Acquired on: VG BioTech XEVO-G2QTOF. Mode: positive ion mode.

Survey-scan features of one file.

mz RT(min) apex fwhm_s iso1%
255.102 0.92 6.5e2 1 -
84.043 0.92 4.1e2 1 -
255.109 0.92 1.1e3 2 -
353.083 0.92 1.0e3 1 -
323.076 0.92 6.5e2 2 -
302.027 0.92 4.4e2 1 -
306.003 0.92 4.8e2 1 -
205.083 0.92 4.3e2 2 -
495.011 0.93 4.9e2 1 -
291.048 0.93 4.7e2 3 -
491.189 0.93 4.5e2 1 -
495.032 0.93 4.0e2 1 -
335.078 0.93 1.0e3 1 -
429.940 0.93 5.5e2 1 -
293.064 0.93 7.0e2 1 -
426.045 0.93 5.3e2 2 -
231.026 0.93 8.4e2 2 -
837.139 0.93 7.6e2 1 -
723.200 0.93 7.0e2 2 -
384.091 0.93 5.0e2 1 -
458.184 0.93 3.9e2 2 -
837.118 0.93 7.2e2 1 -
158.053 0.93 3.8e2 2 -
603.158 0.94 5.8e2 3 -
652.225 0.94 5.3e2 2 -
305.999 0.94 5.1e2 1 -
495.019 0.94 6.9e2 2 -
121.029 0.94 6.2e2 2 -
149.060 0.94 5.5e2 1 -
545.138 0.94 5.2e2 3 -
161.093 0.94 5.0e2 4 -
117.055 0.94 3.9e2 1 -
256.087 0.94 5.8e2 1 -
487.166 0.94 5.2e2 2 -
255.104 0.94 4.5e2 1 -
190.112 0.94 4.1e2 1 -
189.122 0.94 3.9e2 1 -
525.668 0.94 3.8e2 4 -
932.249 0.94 3.8e2 1 -
326.116 0.94 9.4e2 3 -
712.217 0.94 8.0e2 1 -
783.193 0.94 6.3e2 1 -
253.070 0.94 4.4e2 3 -
884.257 0.94 4.3e2 1 51
703.188 0.94 4.0e2 1 -
228.049 0.94 1.1e3 1 -
505.172 0.94 7.5e2 1 -
705.187 0.94 6.3e2 1 -
945.268 0.94 5.0e2 2 -
577.102 0.94 5.0e2 2 -
174.040 0.95 8.4e2 2 -
205.119 0.95 8.0e2 1 -
476.163 0.95 7.8e2 2 20
83.050 0.95 6.6e2 2 -
603.149 0.95 5.2e2 1 -
363.069 0.95 5.0e2 1 -
883.256 0.95 8.9e2 3 -
525.166 0.95 8.6e2 3 -
542.145 0.95 6.8e2 1 -
101.023 0.95 6.0e2 1 -
685.243 0.95 6.0e2 0 -
190.108 0.95 5.9e2 3 -
264.022 0.95 5.9e2 3 -
185.128 0.95 4.9e2 3 -
277.037 0.95 4.7e2 1 -
494.015 0.95 4.7e2 1 -
712.699 0.95 1.0e3 2 -
95.013 0.95 9.9e2 3 -
344.131 0.95 7.9e2 3 -
259.085 0.95 6.2e2 1 -
162.076 0.95 4.9e2 1 -
146.054 0.95 4.4e2 2 -
365.104 0.95 4.2e2 1 -
128.042 0.95 9.1e2 3 -
622.169 0.95 9.0e2 2 42
271.082 0.95 8.2e2 2 -
836.121 0.95 7.4e2 2 -
686.246 0.95 7.1e2 3 -
384.078 0.95 6.1e2 2 -
198.151 0.95 6.1e2 1 -
545.129 0.95 7.8e2 2 -
455.111 0.95 7.4e2 1 -
112.076 0.95 5.4e2 2 -
245.114 0.95 4.7e2 1 -
162.021 0.95 3.9e2 1 -
523.186 0.96 1.1e3 2 -
265.014 0.96 6.1e2 3 -
705.175 0.96 6.0e2 1 -
685.235 0.96 5.9e2 1 -
305.030 0.96 5.2e2 1 -
793.235 0.96 4.9e2 1 -
101.061 0.96 4.1e2 2 -
146.120 0.96 4.0e2 1 -
133.048 0.96 3.9e2 2 -
932.237 0.96 3.9e2 1 82
686.258 0.96 5.6e2 2 -
900.206 0.96 4.3e2 1 -
181.051 0.96 4.2e2 1 -
143.034 0.96 1.1e3 5 -
361.136 0.96 9.9e2 2 -
